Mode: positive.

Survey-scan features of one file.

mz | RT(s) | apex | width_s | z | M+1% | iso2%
701.771 | 177 | 7.4e3 | 2 | 1 | 44 | -
355.384 | 177 | 7.2e3 | 2 | 2 | 29 | -
578.289 | 177 | 6.1e3 | 5 | - | - | -
618.817 | 177 | 5.5e3 | 2 | 2 | 78 | -
468.519 | 177 | 5.2e3 | 2 | 3 | 64 | -
346.649 | 177 | 5.1e3 | 2 | - | - | -
448.431 | 177 | 2.9e4 | 2 | 3 | 62 | -
473.509 | 177 | 1.5e4 | 2 | 3 | 72 | -
434.221 | 177 | 9.1e3 | 3 | 2 | 32 | -
411.836 | 177 | 8.8e3 | 2 | 3 | 76 | -
455.867 | 177 | 8.8e3 | 2 | - | - | -
563.775 | 177 | 7.3e3 | 2 | - | - | -
663.298 | 177 | 6.3e3 | 2 | 2 | 89 | -
355.636 | 177 | 5.5e3 | 2 | - | - | -
589.767 | 177 | 5.2e3 | 1 | - | - | -
654.811 | 178 | 5.3e3 | 2 | - | - | -
571.326 | 178 | 1.2e4 | 3 | 2 | 41 | -
139.987 | 178 | 5.5e3 | 70 | - | - | -
236.999 | 178 | 5.4e3 | 4 | - | - | -
564.358 | 178 | 2.5e4 | 2 | 1 | 24 | -
569.310 | 178 | 1.5e4 | 2 | 1 | 24 | -
606.844 | 178 | 9.5e3 | 2 | 2 | 63 | -
622.651 | 178 | 5.6e3 | 2 | - | - | -
621.649 | 179 | 2.7e4 | 2 | 3 | 97 | -
255.945 | 179 | 1.2e4 | 2 | - | - | -
705.844 | 179 | 8.3e3 | 2 | 2 | 70 | -
272.933 | 179 | 8.1e3 | 7 | - | - | -
381.845 | 179 | 8.1e3 | 2 | 3 | 73 | -
165.044 | 179 | 6.0e3 | 3 | - | - | -
497.772 | 179 | 4.0e4 | 2 | 2 | 63 | -
498.019 | 179 | 3.7e4 | 2 | - | - | -
663.358 | 179 | 1.5e4 | 2 | 3 | 97 | -
468.968 | 179 | 1.1e4 | 2 | - | - | -
498.530 | 179 | 1.0e4 | 2 | - | - | -
802.900 | 179 | 7.2e3 | 2 | 2 | 103 | -
624.613 | 179 | 6.5e3 | 2 | 3 | 103 | -
441.295 | 179 | 6.1e3 | 2 | - | - | -
611.969 | 179 | 3.6e4 | 2 | 3 | 116 | -
535.606 | 179 | 2.1e4 | 2 | 3 | 94 | -
459.982 | 179 | 1.9e4 | 2 | - | - | -
468.716 | 179 | 1.2e4 | 2 | 2 | 54 | -
607.784 | 179 | 1.1e4 | 2 | - | - | -
648.329 | 179 | 1.1e4 | 2 | - | - | -
183.185 | 179 | 9.6e3 | 3 | - | - | -
548.258 | 179 | 6.3e3 | 2 | 3 | 86 | -
917.443 | 179 | 5.4e3 | 2 | 2 | 107 | -
436.753 | 180 | 1.8e4 | 2 | 1 | 16 | -
255.942 | 180 | 1.2e4 | 5 | - | - | -
664.666 | 180 | 9.9e3 | 2 | 3 | 97 | -
449.564 | 180 | 7.6e3 | 2 | 3 | 77 | -
437.257 | 180 | 2.5e4 | 3 | - | - | -
654.863 | 180 | 2.3e4 | 3 | 2 | 78 | -
436.915 | 180 | 2.3e4 | 2 | 3 | 107 | -
432.224 | 180 | 1.3e4 | 2 | 2 | 42 | -
432.473 | 180 | 1.4e4 | 2 | - | - | -
576.805 | 180 | 1.1e4 | 2 | 2 | 76 | -
525.281 | 180 | 8.3e3 | 2 | 2 | 38 | -
538.295 | 180 | 6.6e3 | 2 | 3 | 97 | -
575.959 | 180 | 5.9e3 | 2 | - | - | -
331.091 | 181 | 1.6e4 | 2 | 1 | 16 | -
218.151 | 181 | 6.1e3 | 18 | - | - | -
198.939 | 181 | 1.8e4 | 1 | - | - | -
316.049 | 181 | 1.7e4 | 2 | - | - | -
188.917 | 181 | 1.4e4 | 2 | - | - | -
120.080 | 181 | 1.1e4 | 1 | - | - | -
273.954 | 181 | 9.9e3 | 27 | - | - | -
765.379 | 181 | 2.3e4 | 2 | 2 | 77 | -
352.837 | 181 | 2.2e4 | 2 | 3 | 65 | -
541.283 | 181 | 1.3e4 | 2 | 2 | 55 | -
523.239 | 181 | 1.0e4 | 2 | - | - | -
528.749 | 181 | 8.1e3 | 2 | - | - | -
392.683 | 181 | 5.9e3 | 2 | - | - | -
783.853 | 182 | 7.0e3 | 3 | 2 | 108 | -
456.679 | 182 | 5.7e3 | 2 | - | - | -
257.975 | 182 | 5.1e3 | 22 | - | - | -
553.951 | 182 | 3.5e4 | 2 | 3 | 83 | -
830.417 | 182 | 8.7e3 | 2 | 2 | 87 | -
566.601 | 182 | 8.1e3 | 2 | 3 | 86 | -
425.204 | 182 | 7.1e3 | 2 | 1 | 35 | -
483.458 | 182 | 5.1e3 | 2 | - | - | -
497.577 | 182 | 2.1e4 | 2 | 3 | 75 | -
608.385 | 182 | 1.4e4 | 2 | 1 | 25 | -
547.771 | 182 | 9.7e3 | 2 | 2 | 95 | -
425.453 | 182 | 7.1e3 | 2 | - | - | -
483.253 | 182 | 6.9e3 | 2 | - | - | -
483.054 | 182 | 6.1e3 | 2 | - | - | -
567.264 | 182 | 6.0e3 | 2 | - | - | -
603.808 | 182 | 5.7e3 | 1 | - | - | -
419.951 | 183 | 1.9e4 | 2 | - | - | -
274.137 | 183 | 1.7e4 | 2 | 2 | 35 | -
373.436 | 183 | 6.1e3 | 2 | 2 | 54 | -
215.093 | 183 | 5.6e3 | 26 | - | - | -
420.203 | 183 | 1.6e4 | 2 | 2 | 25 | -
559.598 | 183 | 1.5e4 | 2 | 3 | 81 | -
400.196 | 183 | 8.9e3 | 3 | - | - | -
930.576 | 183 | 8.1e3 | 3 | - | - | -
527.761 | 183 | 6.6e3 | 2 | 2 | 93 | -
930.436 | 183 | 1.1e4 | 3 | - | - | -
779.893 | 183 | 1.1e4 | 2 | 2 | 79 | -
930.289 | 183 | 1.1e4 | 3 | - | - | -
930.149 | 183 | 1.0e4 | 3 | - | - | -
399.943 | 183 | 7.0e3 | 2 | - | - | -
587.792 | 183 | 5.5e3 | 2 | - | - | -
643.315 | 184 | 8.2e3 | 3 | - | - | -
533.256 | 184 | 6.9e3 | 2 | 3 | 53 | -
634.326 | 184 | 6.8e3 | 3 | - | - | -
930.722 | 184 | 5.3e3 | 3 | - | - | -
539.788 | 184 | 5.3e3 | 2 | 2 | 99 | -
633.572 | 184 | 1.0e4 | 2 | 2 | 80 | -
540.038 | 184 | 7.2e3 | 3 | - | - | -
930.001 | 184 | 6.8e3 | 3 | 1 | 38 | -
844.423 | 184 | 6.3e3 | 2 | 3 | 107 | -
690.342 | 184 | 1.3e4 | 2 | 1 | 39 | -
588.870 | 184 | 1.2e4 | 3 | 2 | 69 | -
493.881 | 185 | 3.0e4 | 2 | 3 | 86 | -
370.665 | 185 | 2.6e4 | 1 | - | - | -
370.915 | 185 | 2.1e4 | 2 | - | - | -
627.981 | 185 | 1.9e4 | 3 | 3 | 63 | -
662.805 | 185 | 1.9e4 | 2 | 2 | 70 | -
558.276 | 185 | 1.3e4 | 2 | 3 | 92 | -
558.608 | 185 | 1.2e4 | 2 | - | - | -
475.557 | 185 | 1.2e4 | 2 | 3 | 91 | -
505.766 | 185 | 1.1e4 | 2 | - | - | -
740.322 | 185 | 1.1e4 | 2 | 2 | 74 | -
817.928 | 185 | 9.4e3 | 2 | 2 | 99 | -
443.772 | 185 | 9.2e3 | 2 | 2 | 61 | -
664.841 | 185 | 6.9e3 | 2 | 2 | 99 | -
506.532 | 185 | 6.4e3 | 2 | 3 | 107 | -
599.280 | 185 | 6.3e3 | 2 | - | - | -
488.563 | 185 | 5.7e3 | 3 | - | - | -
732.837 | 185 | 5.6e3 | 2 | - | - | -
627.654 | 185 | 2.3e4 | 3 | 3 | 92 | -
627.326 | 185 | 1.0e4 | 3 | - | - | -
371.162 | 185 | 9.0e3 | 2 | - | - | -
471.000 | 185 | 6.8e3 | 2 | - | - | -
236.995 | 185 | 5.5e3 | 3 | - | - | -
480.727 | 185 | 5.2e3 | 2 | - | - | -
556.989 | 185 | 1.2e4 | 3 | 3 | 82 | -
491.256 | 185 | 7.5e3 | 2 | 3 | 78 | -
792.432 | 185 | 6.4e3 | 2 | 2 | 94 | -
236.999 | 185 | 5.5e3 | 4 | - | - | -
466.761 | 186 | 1.0e4 | 2 | 2 | 59 | -
500.243 | 186 | 8.3e3 | 2 | 3 | 88 | -
539.277 | 186 | 7.5e3 | 2 | - | - | -
634.852 | 186 | 2.9e4 | 2 | 2 | 70 | -
486.586 | 186 | 1.5e4 | 2 | 3 | 80 | -
527.809 | 186 | 1.2e4 | 2 | - | - | -
436.222 | 186 | 1.2e4 | 2 | 3 | 63 | -
406.865 | 186 | 1.1e4 | 2 | 3 | 65 | -
635.859 | 186 | 7.2e3 | 2 | - | - | -
505.928 | 186 | 7.1e3 | 2 | - | - | -
442.759 | 186 | 7.1e3 | 2 | 2 | 60 | -
327.421 | 186 | 6.5e3 | 1 | - | - | -
609.795 | 186 | 5.4e3 | 2 | 2 | 73 | -
547.804 | 186 | 3.0e4 | 2 | 2 | 84 | -
593.826 | 186 | 1.2e4 | 3 | 2 | 56 | -
498.229 | 186 | 6.8e3 | 2 | 2 | 68 | -
548.053 | 187 | 3.7e4 | 2 | - | - | -
651.325 | 187 | 3.3e4 | 3 | 3 | 98 | -
243.206 | 187 | 1.6e4 | 2 | - | - | -
548.552 | 187 | 1.1e4 | 2 | - | - | -
730.065 | 187 | 1.1e4 | 2 | 3 | 139 | -
663.970 | 187 | 7.5e3 | 2 | - | - | -
680.360 | 187 | 1.6e4 | 2 | 1 | 39 | -
481.751 | 187 | 9.1e3 | 2 | 2 | 54 | -
593.821 | 187 | 8.0e3 | 3 | 2 | 80 | -
506.269 | 187 | 8.0e3 | 4 | - | - | -
506.519 | 187 | 6.6e3 | 2 | - | - | -
489.733 | 187 | 2.8e4 | 2 | 2 | 40 | -
940.510 | 187 | 1.5e4 | 2 | 1 | 49 | -
255.942 | 187 | 1.2e4 | 2 | - | - | -
470.984 | 187 | 1.2e4 | 2 | - | - | -
588.105 | 187 | 5.8e3 | 2 | - | - | -
737.985 | 187 | 5.6e3 | 2 | - | - | -
556.654 | 187 | 5.3e3 | 2 | - | - | -
326.826 | 188 | 2.4e4 | 2 | 3 | 70 | -
734.876 | 188 | 8.5e3 | 3 | - | - | -
793.439 | 188 | 6.0e3 | 3 | 1 | 38 | -
735.389 | 188 | 5.8e3 | 3 | - | - | -
467.743 | 188 | 5.7e3 | 3 | 2 | 71 | -
551.794 | 188 | 5.3e3 | 2 | - | - | -
475.725 | 188 | 1.3e4 | 3 | 2 | 47 | -
456.756 | 188 | 5.8e3 | 2 | - | - | -
567.276 | 188 | 5.4e3 | 3 | 1 | 43 | -
475.731 | 188 | 1.3e4 | 3 | 2 | 47 | -
317.492 | 188 | 7.6e3 | 2 | 3 | 55 | -
913.502 | 188 | 5.7e3 | 3 | 1 | 34 | -
465.215 | 188 | 5.4e3 | 3 | - | - | -
962.715 | 188 | 5.3e3 | 2 | - | - | -
545.256 | 189 | 4.0e4 | 2 | - | - | -
273.166 | 189 | 1.4e4 | 3 | 1 | 12 | -
545.758 | 189 | 1.2e4 | 2 | - | - | -
436.607 | 189 | 8.2e3 | 2 | - | - | -
721.021 | 189 | 7.7e3 | 2 | 3 | 105 | -
541.508 | 189 | 6.0e3 | 2 | - | - | -
962.849 | 189 | 5.8e3 | 3 | - | - | -
962.569 | 189 | 5.5e3 | 2 | - | - | -
554.488 | 189 | 5.5e3 | 3 | 2 | 110 | -
696.433 | 189 | 5.2e3 | 2 | - | - | -
541.010 | 189 | 5.2e3 | 2 | - | - | -
545.003 | 189 | 3.2e4 | 2 | 2 | 76 | -
726.329 | 189 | 1.6e4 | 3 | 3 | 126 | -
436.205 | 189 | 8.3e3 | 2 | - | - | -
554.740 | 189 | 7.9e3 | 2 | 2 | 37 | -
721.672 | 189 | 7.1e3 | 2 | - | - | -
465.211 | 189 | 6.0e3 | 3 | - | - | -
260.185 | 189 | 2.3e4 | 2 | - | - | -
229.142 | 189 | 1.8e4 | 6 | - | - | -
436.409 | 189 | 8.2e3 | 2 | - | - | -
791.858 | 189 | 7.6e3 | 2 | 2 | 85 | -
459.993 | 189 | 5.5e3 | 2 | - | - | -
239.088 | 190 | 2.9e4 | 3 | 1 | 11 | -
600.001 | 190 | 1.7e4 | 2 | 3 | 99 | -
450.257 | 190 | 1.3e4 | 2 | - | - | -
520.771 | 190 | 1.2e4 | 3 | 2 | 62 | -
521.023 | 190 | 1.2e4 | 2 | - | - | -
450.501 | 190 | 1.1e4 | 3 | - | - | -
217.107 | 190 | 8.9e3 | 4 | - | - | -
694.024 | 190 | 7.0e3 | 2 | 3 | 110 | -
383.167 | 190 | 1.1e4 | 2 | 1 | 22 | -
416.731 | 190 | 8.3e3 | 2 | - | - | -
394.194 | 190 | 5.3e3 | 1 | - | - | -
665.352 | 190 | 5.0e3 | 2 | - | - | -
459.987 | 191 | 5.5e3 | 2 | - | - | -
600.322 | 191 | 2.4e4 | 2 | 3 | 83 | -
564.786 | 191 | 7.4e3 | 2 | 2 | 45 | -
237.002 | 191 | 6.1e3 | 3 | - | - | -
827.387 | 191 | 5.5e3 | 3 | 2 | 81 | -
581.322 | 192 | 2.7e4 | 2 | 2 | 67 | -
608.624 | 192 | 6.5e3 | 2 | 3 | 100 | -
564.542 | 192 | 6.1e3 | 2 | 2 | 73 | -
690.703 | 192 | 1.6e4 | 2 | 3 | 126 | -
912.429 | 192 | 5.2e3 | 2 | 2 | 109 | -
528.022 | 192 | 5.1e3 | 2 | - | - | -
503.789 | 192 | 9.4e3 | 3 | 2 | 33 | -
645.835 | 192 | 6.3e3 | 2 | 2 | 78 | -
659.832 | 192 | 5.8e3 | 2 | 1 | 37 | -
638.349 | 192 | 5.1e3 | 1 | - | - | -
430.242 | 193 | 1.8e4 | 2 | - | - | -
682.856 | 193 | 8.8e3 | 2 | 2 | 59 | -
503.537 | 193 | 8.6e3 | 2 | 2 | 52 | -
682.607 | 193 | 6.6e3 | 2 | 2 | 112 | -
546.489 | 193 | 6.0e3 | 2 | - | - | -
639.790 | 193 | 5.6e3 | 2 | 2 | 54 | -
232.930 | 193 | 6.6e3 | 2 | - | - | -
789.468 | 193 | 6.3e3 | 2 | - | - | -
619.339 | 193 | 5.2e3 | 1 | - | - | -
272.933 | 194 | 8.5e3 | 11 | - | - | -
576.822 | 194 | 3.0e4 | 2 | - | - | -
431.708 | 194 | 3.0e4 | 2 | 2 | 49 | -
767.759 | 194 | 2.1e4 | 2 | 3 | 129 | -
689.898 | 194 | 1.0e4 | 2 | - | - | -
585.810 | 194 | 9.8e3 | 3 | 2 | 36 | -
585.560 | 194 | 7.5e3 | 2 | 2 | 84 | -
633.543 | 194 | 7.4e3 | 2 | - | - | -
780.739 | 194 | 6.2e3 | 2 | 3 | 75 | -
775.084 | 194 | 5.8e3 | 3 | 3 | 132 | -
466.266 | 194 | 3.9e4 | 2 | 2 | 47 | -
791.425 | 194 | 8.3e3 | 2 | 2 | 50 | -
492.795 | 195 | 6.8e3 | 2 | 2 | 60 | -
485.242 | 195 | 5.2e3 | 2 | - | - | -
622.351 | 196 | 3.1e4 | 2 | 2 | 69 | -
347.088 | 196 | 1.8e4 | 2 | 1 | 15 | -
427.885 | 196 | 1.7e4 | 2 | 3 | 60 | -
633.337 | 196 | 1.5e4 | 3 | 2 | 54 | -
641.322 | 196 | 1.3e4 | 1 | 2 | 59 | -
259.203 | 196 | 2.4e4 | 2 | - | - | -
733.390 | 196 | 1.2e4 | 2 | - | - | -
203.063 | 196 | 1.1e4 | 4 | - | - | -
733.061 | 196 | 9.1e3 | 2 | 3 | 113 | -
718.692 | 196 | 1.5e4 | 3 | - | - | -
548.513 | 196 | 8.4e3 | 2 | - | - | -
686.364 | 196 | 6.7e3 | 3 | 1 | 44 | -
548.265 | 196 | 6.3e3 | 2 | 2 | 77 | -
730.679 | 196 | 6.1e3 | 2 | 3 | 102 | -
718.027 | 196 | 1.8e4 | 3 | 3 | 140 | -
760.144 | 196 | 5.0e3 | 3 | - | - | -
553.783 | 197 | 2.6e4 | 3 | - | - | -
553.531 | 197 | 2.3e4 | 2 | 2 | 78 | -
737.706 | 197 | 1.1e4 | 3 | 3 | 115 | -
554.285 | 197 | 8.6e3 | 3 | - | - | -
642.316 | 197 | 5.6e3 | 3 | - | - | -
149.045 | 197 | 5.2e3 | 2 | - | - | -
272.936 | 197 | 8.9e3 | 8 | - | - | -
440.858 | 197 | 5.7e3 | 2 | 3 | 71 | -
677.326 | 198 | 2.2e4 | 2 | 2 | 68 | -
732.893 | 198 | 7.8e3 | 2 | - | - | -
464.535 | 198 | 7.2e3 | 2 | 3 | 70 | -
538.790 | 198 | 5.6e3 | 3 | 2 | 36 | -
299.111 | 198 | 3.1e4 | 2 | 1 | 11 | -
732.139 | 198 | 1.1e4 | 2 | 2 | 134 | -
774.352 | 198 | 7.6e3 | 2 | - | - | -
232.927 | 198 | 7.0e3 | 9 | - | - | -
236.999 | 198 | 5.9e3 | 8 | - | - | -
596.330 | 198 | 5.7e3 | 2 | 3 | 83 | -
406.652 | 198 | 3.2e4 | 2 | 2 | 37 | -
741.705 | 198 | 2.3e4 | 2 | 3 | 120 | -
732.388 | 198 | 2.2e4 | 3 | - | - | -
425.626 | 198 | 8.7e3 | 2 | - | - | -
566.024 | 198 | 8.0e3 | 2 | 2 | 68 | -
557.643 | 198 | 7.8e3 | 2 | - | - | -
512.513 | 198 | 7.5e3 | 2 | 2 | 77 | -
749.375 | 198 | 6.2e3 | 2 | - | - | -
754.360 | 198 | 5.5e3 | 1 | 3 | 113 | -
683.024 | 198 | 5.2e3 | 4 | 1 | 38 | -
557.314 | 199 | 2.4e4 | 2 | - | - | -
512.767 | 199 | 6.6e3 | 3 | - | - | -
683.011 | 199 | 5.2e3 | 3 | 3 | 111 | -
645.998 | 199 | 5.1e3 | 3 | - | - | -
575.987 | 199 | 1.8e4 | 3 | 3 | 94 | -
556.980 | 199 | 8.4e3 | 2 | - | - | -
557.814 | 199 | 7.5e3 | 2 | 2 | 45 | -
743.393 | 199 | 2.5e4 | 2 | 3 | 120 | -
781.415 | 199 | 7.3e3 | 3 | 3 | 122 | -
756.034 | 199 | 5.1e3 | 2 | 3 | 124 | -
769.245 | 200 | 2.9e4 | 3 | - | - | -
566.324 | 200 | 2.6e4 | 2 | 2 | 58 | -
185.115 | 200 | 1.3e4 | 3 | - | - | -
650.980 | 200 | 1.1e4 | 4 | - | - | -
651.138 | 200 | 8.0e3 | 4 | - | - | -
591.644 | 200 | 7.1e3 | 2 | 3 | 100 | -
361.137 | 200 | 5.9e3 | 2 | - | - | -
845.966 | 200 | 1.8e4 | 3 | - | - | -
846.168 | 200 | 1.6e4 | 4 | - | - | -
939.848 | 200 | 1.0e4 | 5 | - | - | -
939.962 | 200 | 1.0e4 | 5 | - | - | -
762.701 | 200 | 5.2e3 | 3 | 3 | 106 | -
689.017 | 200 | 1.7e4 | 2 | 3 | 102 | -
846.271 | 200 | 1.1e4 | 5 | - | - | -
689.684 | 200 | 1.1e4 | 2 | - | - | -
611.977 | 200 | 8.5e3 | 2 | 3 | 110 | -
762.376 | 200 | 7.9e3 | 2 | 2 | 81 | -
830.679 | 200 | 5.8e3 | 3 | - | - | -
846.371 | 201 | 7.8e3 | 4 | - | - | -
240.150 | 201 | 2.2e4 | 2 | - | - | -
370.507 | 201 | 1.6e4 | 2 | 3 | 58 | -
555.254 | 201 | 8.6e3 | 2 | 2 | 59 | -
272.933 | 201 | 8.3e3 | 3 | - | - | -
215.093 | 201 | 5.4e3 | 41 | - | - | -
940.074 | 201 | 8.6e3 | 4 | - | - | -
490.275 | 201 | 6.6e3 | 2 | 2 | 52 | -
680.363 | 201 | 5.3e3 | 3 | - | - | -
680.163 | 202 | 8.0e3 | 2 | - | - | -
940.184 | 202 | 7.8e3 | 5 | - | - | -
679.563 | 202 | 6.3e3 | 2 | - | - | -
940.296 | 202 | 5.2e3 | 5 | - | - | -
594.549 | 202 | 1.9e4 | 3 | 2 | 38 | -
594.297 | 202 | 1.5e4 | 2 | 2 | 94 | -
566.811 | 202 | 1.1e4 | 2 | - | - | -
679.761 | 202 | 1.1e4 | 2 | - | - | -
679.961 | 202 | 1.0e4 | 3 | - | - | -
792.056 | 202 | 7.5e3 | 2 | 3 | 126 | -
618.626 | 202 | 6.6e3 | 3 | 3 | 81 | -
631.276 | 202 | 5.6e3 | 2 | 3 | 90 | -
566.471 | 202 | 5.1e3 | 2 | - | - | -
692.813 | 202 | 1.8e4 | 2 | 2 | 65 | -
474.866 | 202 | 1.6e4 | 2 | 3 | 84 | -
711.788 | 202 | 1.2e4 | 2 | 2 | 78 | -
566.637 | 202 | 9.9e3 | 3 | 2 | 43 | -
927.436 | 202 | 8.8e3 | 3 | 2 | 105 | -
422.871 | 203 | 5.9e3 | 2 | 3 | 74 | -
575.902 | 203 | 5.3e3 | 2 | - | - | -
614.831 | 203 | 1.6e4 | 2 | 2 | 58 | -
700.040 | 203 | 6.3e3 | 3 | 3 | 73 | -
922.725 | 203 | 1.2e4 | 3 | - | - | -
699.870 | 203 | 6.3e3 | 3 | 3 | 81 | -
655.756 | 203 | 5.0e3 | 2 | - | - | -
600.324 | 203 | 5.0e3 | 3 | - | - | -
830.359 | 204 | 2.1e4 | 3 | - | - | -
664.362 | 204 | 1.7e4 | 2 | 2 | 61 | -
755.055 | 204 | 1.7e4 | 2 | - | - | -
830.565 | 204 | 1.6e4 | 3 | - | - | -
922.739 | 204 | 1.3e4 | 3 | - | - | -
784.610 | 204 | 1.1e4 | 3 | - | - | -
830.760 | 204 | 1.0e4 | 2 | - | - | -
784.809 | 204 | 9.1e3 | 3 | - | - | -
656.159 | 204 | 8.4e3 | 2 | - | - | -
655.958 | 204 | 7.2e3 | 3 | - | - | -
656.358 | 204 | 6.8e3 | 2 | - | - | -
455.892 | 204 | 5.3e3 | 2 | - | - | -
785.209 | 204 | 5.2e3 | 2 | - | - | -
819.444 | 204 | 5.1e3 | 3 | 1 | 59 | -
922.617 | 204 | 1.4e4 | 4 | - | - | -
654.012 | 204 | 1.1e4 | 2 | - | - | -
784.816 | 204 | 1.0e4 | 3 | - | - | -
922.846 | 204 | 8.4e3 | 3 | - | - | -
785.014 | 204 | 8.1e3 | 2 | - | - | -
924.482 | 204 | 6.1e3 | 2 | - | - | -
427.676 | 204 | 1.4e4 | 2 | 2 | 37 | -
272.936 | 204 | 8.0e3 | 1 | - | - | -
626.125 | 205 | 1.8e4 | 2 | - | - | -
625.722 | 205 | 1.2e4 | 3 | - | - | -
521.770 | 205 | 8.4e3 | 2 | 2 | 35 | -
782.157 | 205 | 8.3e3 | 2 | - | - | -
781.896 | 205 | 5.2e3 | 2 | 2 | 151 | -
654.344 | 205 | 2.8e4 | 3 | - | - | -
473.275 | 205 | 2.1e4 | 2 | 2 | 52 | -
625.932 | 205 | 1.9e4 | 3 | - | - | -
545.288 | 205 | 1.8e4 | 2 | 3 | 63 | -
545.456 | 205 | 1.6e4 | 3 | - | - | -
